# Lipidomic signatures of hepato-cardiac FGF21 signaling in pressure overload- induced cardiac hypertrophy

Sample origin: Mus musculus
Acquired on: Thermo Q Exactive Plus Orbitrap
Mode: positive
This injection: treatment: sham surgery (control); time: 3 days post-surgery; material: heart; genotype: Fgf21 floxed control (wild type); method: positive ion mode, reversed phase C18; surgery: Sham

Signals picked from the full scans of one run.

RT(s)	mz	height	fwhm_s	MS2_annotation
54	440.3365	7.9e6	6	CAR 18:2;O, C25H45NO5 [M+H]+
56	422.3258	7.2e6	12	CAR 18:3, C25H43NO4 [M+H]+
56	399.2500	2.5e6	6	C18H40O7P+
58	372.3103	2.7e7	6
58	416.3365	9.2e6	6	CAR 16:0;O, C23H45NO5 [M+H]+
58	544.3392	7.8e6	8	LPC 20:4, C28H50NO7P [M+H]+
58	279.1586	3.0e6	8
58	472.3416	2.1e6	6	C29H46NO4+
60	398.3258	2.9e7	6	CAR 16:1, C23H43NO4 [M+H]+
60	850.5418	2.9e6	8
62	332.3306	9.7e7	13	C23H42N [M]+
62	520.3391	4.3e7	9	LPC 18:2, C26H50NO7P [M+H]+
62	448.3412	5.1e6	7	CAR 20:4, C27H45NO4 [M+H]+
62	678.4780	2.2e6	7
65	424.3416	8.6e7	5	C25H46NO4+
65	442.3518	7.6e6	7	CAR 18:1;O, C25H47NO5 [M+H]+
65	634.4519	3.1e6	7	Nonoxynol-9, C33H60O10 [M+NH4]+
65	590.4259	4.7e6	5	C31H60NO9+
65	546.3995	4.5e6	7
65	438.3416	2.6e6	7
67	502.3734	4.8e6	7	C27H52NO7+
67	366.3361	2.7e6	6
69	458.3473	3.5e6	7
71	466.2925	5.0e6	6	LPE 17:1, C22H44NO7P [M+H]+
71	414.3211	2.0e6	6
71	648.4320	1.9e6	6	C33H62NO11+
72	604.4055	2.5e6	6	C31H58NO10+
72	484.3786	2.4e6	6
75	530.3464	8.5e6	6	C31H48NO6+
75	502.3138	5.1e6	5
75	544.3621	3.0e6	6
75	560.3784	2.1e6	6
76	496.3391	2.4e8	6
76	400.3413	7.5e7	6	C23H46NO4+
76	360.3615	3.1e7	6	C25H46N+
76	518.3206	6.9e6	6	C24H50NNaO7P+
76	485.2900	4.2e6	5	C29H41O6+
76	586.4091	2.0e6	8
80	522.3544	1.5e7	11	LPC 18:1, C26H52NO7P [M+H]+
80	454.2920	2.9e6	6	LPE 16:0, C21H44NO7P [M+H]+
81	426.3573	5.1e7	6	C25H48NO4+
85	682.3635	3.1e6	5
85	654.3323	2.6e6	5
85	368.3514	2.1e6	5
85	724.4104	2.1e6	5
87	360.3622	4.0e7	5
89	510.3556	2.6e6	6
107	524.3707	1.5e8	5
107	546.3516	6.5e6	5	C26H54NNaO7P+
108	428.3727	1.7e7	7
112	482.3240	4.3e6	5
112	454.3888	2.8e6	6	CAR 20:1, C27H51NO4 [M+H]+
118	422.3993	2.2e6	4
123	388.3937	6.0e6	5
129	538.3865	1.9e6	6
130	440.4095	7.1e7	5
156	552.4028	2.1e6	7	LPC 20:0, C28H58NO7P [M+H]+
176	747.5932	3.1e6	4
176	381.2974	3.0e6	4
183	391.2842	3.3e6	5
183	436.3422	2.0e6	4	C26H46NO4+
190	468.4410	4.0e7	4
194	708.4157	8.5e6	4
194	722.4310	5.2e6	4
194	666.3687	4.1e6	4
194	621.3108	2.4e6	4	C33H51O7P2+
194	680.3838	2.4e6	4
199	679.5626	5.2e6	4
199	340.2842	4.9e6	4
201	723.5886	1.3e7	5
201	362.2972	7.9e6	5
213	723.5887	1.0e7	5
213	362.2970	3.4e6	5
217	540.4259	1.4e7	4	C31H58NO6+
242	481.8740	3.7e6	5
246	503.8871	7.7e6	5
246	1006.7666	2.7e6	5
256	852.5541	2.2e6	7	PC 42:11, C50H78NO8P [M+H]+
259	354.2999	2.2e6	5
259	707.5939	2.1e6	5
261	503.8867	3.2e6	6
264	422.3987	2.5e7	5
265	554.4410	8.4e6	5	C32H60NO6+
265	376.3127	3.1e6	5
266	751.6194	5.4e6	5
268	828.5519	1.4e7	7	PC 40:9, C48H78NO8P [M+H]+
282	878.5664	1.8e7	6	PC 44:12, C52H80NO8P [M+H]+
282	786.5067	8.3e6	6
285	751.6199	3.4e6	5
286	804.5530	9.1e6	8	PC 38:7, C46H78NO8P [M+H]+
290	568.4572	5.4e6	6	C33H62NO6+
291	778.5373	2.0e7	8	PC 36:6, C44H76NO8P [M+H]+
297	645.4765	3.2e6	6
298	780.5523	1.7e7	9	PC 36:5, C44H78NO8P [M+H]+
299	836.5218	1.9e6	6
299	701.5596	5.3e6	7	SM 34:2;O2, C39H77N2O6P [M+H]+
301	854.5680	1.1e7	8	PC 42:10, C50H80NO8P [M+H]+
307	826.5347	2.0e6	13
307	804.5481	4.0e7	13	PC 38:7, C46H78NO8P [M+H]+
308	599.5034	2.4e6	6
